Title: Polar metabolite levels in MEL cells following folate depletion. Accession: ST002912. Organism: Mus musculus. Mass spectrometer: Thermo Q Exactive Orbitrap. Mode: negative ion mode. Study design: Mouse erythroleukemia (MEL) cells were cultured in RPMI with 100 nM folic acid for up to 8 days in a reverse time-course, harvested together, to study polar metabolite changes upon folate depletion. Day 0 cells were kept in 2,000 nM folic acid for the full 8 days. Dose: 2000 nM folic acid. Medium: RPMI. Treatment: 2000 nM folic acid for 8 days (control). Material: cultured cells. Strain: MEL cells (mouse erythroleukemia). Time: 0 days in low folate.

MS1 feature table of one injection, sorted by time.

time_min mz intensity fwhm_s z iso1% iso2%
11.01 158.921 5.8e4 11 - - -
11.04 532.450 4.1e5 11 - - -
11.04 545.969 3.9e5 16 - - -
11.04 641.916 3.4e5 16 - - -
11.04 158.926 2.7e5 16 - - -
11.04 271.967 2.7e5 14 2 36 -
11.04 573.952 2.7e5 11 - - -
11.04 549.939 2.0e5 18 - - -
11.04 463.971 2.0e5 14 - - -
11.04 565.962 2.0e5 14 - - -
11.04 770.477 1.8e5 9 2 87 -
11.04 583.918 1.8e5 11 - - -
11.04 778.466 1.6e5 14 - - -
11.04 565.920 1.6e5 16 - - -
11.04 291.038 1.5e5 18 - - -
11.04 781.466 1.4e5 9 - - -
11.04 290.969 1.4e5 14 - - -
11.04 126.500 1.4e5 14 - - -
11.04 235.014 1.2e5 14 - - -
11.04 481.062 1.1e5 18 - - -
11.04 408.882 1.1e5 11 - - -
11.04 576.951 8.8e4 11 - - -
11.04 933.023 8.5e4 11 - - -
11.04 345.024 7.7e4 9 - - -
11.04 164.940 7.0e4 11 - - -
11.04 301.476 6.1e4 9 - - -
11.04 505.601 5.9e4 10 - - -
11.06 505.950 4.4e5 15 - - -
11.06 505.928 6.3e4 8 - - -
11.06 515.234 2.4e4 11 - - -
11.08 535.038 3.5e5 11 1 21 -
11.08 505.958 3.0e5 14 - - -
11.08 505.939 1.4e5 15 - - -
11.08 465.067 1.3e5 11 - - -
11.08 513.975 1.0e5 16 - - -
11.08 448.006 9.6e4 21 - - -
11.08 339.201 9.1e4 107 - - -
11.08 401.059 9.1e4 25 - - -
11.08 273.003 8.1e4 21 - - -
11.08 501.219 5.8e4 10 - - -
11.08 112.041 5.5e4 74 - - -
11.08 506.284 3.8e4 7 - - -
11.08 504.000 3.1e4 9 - - -
11.12 203.068 2.6e5 14 - - -
11.12 142.051 1.2e5 195 - - -
11.12 497.056 1.0e5 21 - - -
11.12 93.035 3.7e4 9 - - -
11.12 506.301 3.4e4 7 - - -
11.16 439.098 1.4e5 12 - - -
11.16 546.504 1.2e5 14 - - -
11.16 217.036 1.2e5 16 - - -
11.16 241.218 1.0e5 227 - - -
11.16 390.956 8.5e4 16 - - -
11.16 145.051 8.0e4 126 - - -
11.16 554.494 7.9e4 14 - - -
11.16 533.207 5.1e4 14 - - -
11.16 182.059 4.7e4 23 - - -
11.16 505.042 3.9e4 14 - - -
11.16 154.999 3.3e4 16 - - -
11.20 308.979 4.4e5 14 - - -
11.20 307.032 1.6e5 30 - - -
11.20 172.002 1.1e5 28 - - -
11.20 304.983 7.4e4 14 - - -
11.20 297.154 6.6e4 284 - - -
11.20 135.045 5.6e4 14 - - -
11.20 328.938 5.4e4 14 - - -
11.20 421.105 4.6e4 9 - - -
11.20 473.172 3.6e4 9 - - -
11.20 424.056 3.1e4 12 - - -
11.23 390.038 4.4e5 19 - - -
11.23 272.001 3.4e5 16 - - -
11.23 425.040 3.0e5 16 - - -
11.23 415.038 2.8e5 14 - - -
11.23 587.033 2.2e5 14 - - -
11.23 125.900 1.8e5 14 - - -
11.23 211.002 1.4e5 18 - - -
11.23 389.019 1.1e5 14 - - -
11.23 348.027 8.2e4 14 - - -
11.23 72.993 8.1e4 35 - - -
11.23 171.067 7.9e4 337 - - -
11.23 323.030 7.0e4 14 - - -
11.23 424.043 7.0e4 14 - - -
11.23 456.994 6.5e4 12 - - -
11.23 247.047 5.9e4 30 - - -
11.23 422.039 5.7e4 16 - - -
11.23 346.949 5.3e4 18 - - -
11.23 382.040 5.2e4 12 - - -
11.23 152.535 4.9e4 21 - - -
11.23 131.072 4.9e4 75 - - -
11.23 271.105 4.4e4 12 - - -
11.23 519.192 4.0e4 16 - - -
11.23 350.027 3.9e4 14 - - -
11.23 98.974 3.1e4 14 - - -
11.23 257.968 2.6e4 12 - - -
11.27 407.029 5.0e5 19 1 19 -
11.27 310.989 3.8e5 23 - - -
11.27 309.507 3.6e5 14 - - -
11.27 388.967 2.0e5 26 - - -
11.27 219.176 1.7e5 536 - - -
11.27 135.035 1.6e5 16 - - -
11.27 152.987 1.2e5 19 - - -
11.27 406.033 1.1e5 21 - - -
11.27 309.993 1.0e5 21 - - -
11.27 135.038 8.3e4 16 - - -
11.27 157.012 8.3e4 16 - - -
11.27 143.072 7.4e4 84 - - -
11.27 134.978 7.2e4 14 - - -
11.27 244.962 6.7e4 14 - - -
11.27 387.971 6.5e4 21 - - -
11.27 310.009 6.3e4 9 - - -
11.27 207.005 6.2e4 19 - - -
11.27 466.945 4.9e4 19 - - -
11.27 146.025 4.9e4 9 - - -
11.27 190.012 4.9e4 23 - - -
11.27 123.057 3.9e4 16 - - -
11.27 221.155 2.8e4 9 - - -
11.31 137.034 3.0e5 23 - - -
11.31 228.997 2.2e5 23 - - -
11.31 362.052 1.2e5 12 - - -
11.31 323.077 9.1e4 19 - - -
11.31 536.070 4.7e4 9 - - -
11.31 72.970 4.5e4 35 - - -
11.35 393.009 4.4e5 19 - - -
11.35 303.084 2.7e5 12 - - -
11.35 381.032 8.4e4 23 - - -
11.35 239.004 8.2e4 23 - - -
11.35 380.017 7.3e4 12 - - -
11.35 347.027 4.7e4 37 - - -
11.35 469.011 4.1e4 12 - - -
11.35 235.171 4.0e4 9 - - -
11.35 127.040 3.2e4 14 - - -
11.39 265.049 1.7e5 12 - - -
11.39 467.046 1.7e5 14 - - -
11.39 357.001 1.4e5 14 - - -
11.39 144.067 7.4e4 74 - - -
11.39 136.965 5.9e4 14 - - -
11.39 281.005 5.4e4 12 - - -
11.39 93.035 4.1e4 47 - - -
11.39 400.995 3.4e4 9 - - -
11.39 154.088 3.4e4 54 - - -
11.39 332.064 3.2e4 12 - - -
11.43 362.998 5.4e5 14 1 11 -
11.43 349.056 4.0e5 21 1 10 -
11.43 78.959 4.0e5 14 - - -
11.43 328.993 1.7e5 12 - - -
11.43 435.056 1.2e5 12 - - -
11.43 160.963 1.0e5 14 - - -
11.43 428.086 1.0e5 14 - - -
11.43 519.054 9.9e4 8 - - -
11.43 359.004 8.9e4 14 - - -
11.43 447.064 8.8e4 16 - - -
11.43 175.017 8.4e4 9 - - -
11.43 378.983 6.1e4 9 - - -
11.43 163.062 4.9e4 68 - - -
11.43 236.949 4.8e4 12 - - -
11.43 166.015 4.4e4 47 - - -
11.43 384.052 4.3e4 21 - - -
11.43 175.015 4.3e4 35 - - -
11.43 188.021 4.2e4 40 - - -
11.43 302.011 4.1e4 9 - - -
11.43 287.101 3.2e4 9 - - -
11.43 250.987 3.0e4 9 - - -
11.43 451.071 2.7e4 9 - - -
11.47 331.009 4.6e5 14 - - -
11.47 373.102 3.3e5 16 1 14 -
11.47 347.004 2.6e5 12 - - -
11.47 96.978 2.5e5 40 - - -
11.47 361.019 2.2e5 14 - - -
11.47 232.953 2.2e5 14 - - -
11.47 199.002 1.9e5 14 - - -
11.47 175.036 1.9e5 14 - - -
11.47 132.031 1.5e5 14 - - -
11.47 377.014 1.5e5 26 - - -
11.47 262.964 9.0e4 21 - - -
11.47 254.992 8.4e4 14 - - -
11.47 226.943 7.6e4 14 - - -
11.47 337.001 7.5e4 9 - - -
11.47 288.960 7.3e4 12 - - -
11.47 360.106 7.3e4 9 - - -
11.47 125.036 5.1e4 65 - - -
11.47 356.389 4.9e4 12 - - -
11.47 310.931 4.5e4 9 - - -
11.47 135.073 3.3e4 12 - - -
11.47 164.036 3.1e4 19 - - -
11.47 523.059 3.0e4 9 - - -
11.47 182.029 2.8e4 23 - - -
11.51 402.013 4.1e5 16 1 11 -
11.51 535.086 2.3e5 16 2 41 -
11.51 206.968 9.1e4 19 - - -
11.51 186.047 5.3e4 9 - - -
11.51 126.020 4.2e4 21 - - -
11.51 182.059 4.1e4 9 - - -
11.51 175.062 3.5e4 35 - - -
11.51 91.040 2.8e4 26 - - -
11.51 305.053 2.7e4 16 - - -
11.55 385.064 4.2e5 35 1 14 -
11.55 368.057 2.6e5 35 1 25 -
11.55 359.044 2.4e5 9 - - -
11.55 349.043 1.6e5 35 - - -
11.55 197.007 4.9e4 19 - - -
